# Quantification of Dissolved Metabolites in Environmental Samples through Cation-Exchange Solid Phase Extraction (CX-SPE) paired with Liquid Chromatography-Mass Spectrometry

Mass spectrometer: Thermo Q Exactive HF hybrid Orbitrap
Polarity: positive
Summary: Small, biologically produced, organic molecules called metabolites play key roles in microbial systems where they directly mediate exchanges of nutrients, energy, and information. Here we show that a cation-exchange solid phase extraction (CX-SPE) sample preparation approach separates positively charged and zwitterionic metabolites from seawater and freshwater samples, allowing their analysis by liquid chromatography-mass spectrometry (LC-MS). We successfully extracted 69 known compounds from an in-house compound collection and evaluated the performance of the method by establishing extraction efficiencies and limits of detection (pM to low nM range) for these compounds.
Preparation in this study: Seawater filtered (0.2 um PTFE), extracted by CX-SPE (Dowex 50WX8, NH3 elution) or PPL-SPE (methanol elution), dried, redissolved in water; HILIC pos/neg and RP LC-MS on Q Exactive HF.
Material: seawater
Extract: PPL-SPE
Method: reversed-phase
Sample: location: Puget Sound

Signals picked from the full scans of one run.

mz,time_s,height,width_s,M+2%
189.091,415,6.4e4,4,-
307.191,415,9.1e4,7,-
188.564,416,4.5e5,7,-
199.181,416,1.2e5,7,-
335.120,417,3.6e5,3,-
181.122,417,3.1e5,4,-
179.143,417,8.2e4,4,-
261.110,417,1.0e5,3,-
202.217,418,2.4e5,3,-
204.102,418,6.7e4,3,-
194.154,418,2.1e5,5,-
227.128,419,1.0e5,6,-
237.149,420,1.5e5,3,-
246.243,420,7.8e4,9,-
235.131,422,8.0e4,4,-
213.149,422,2.5e5,3,-
195.138,422,2.1e5,3,-
258.207,422,2.0e5,3,-
143.107,422,7.3e4,4,-
438.084,423,3.2e5,11,-
261.110,423,2.0e5,3,-
163.076,423,1.4e5,4,-
284.186,424,1.1e5,3,-
239.128,424,1.4e5,4,-
109.102,424,1.2e5,6,-
299.092,424,8.9e4,10,-
327.153,424,6.3e4,3,-
207.136,425,3.3e5,3,-
230.212,425,2.9e5,3,-
230.096,425,1.4e5,2,-
201.149,425,8.9e4,3,-
280.147,425,8.1e4,3,-
149.133,425,7.1e4,4,-
202.180,425,2.6e5,3,-
233.111,425,2.2e5,24,-
209.582,425,8.5e4,2,-
297.151,425,8.3e4,2,-
153.081,425,7.9e4,3,-
299.160,425,7.8e4,3,-
183.138,425,6.3e4,4,-
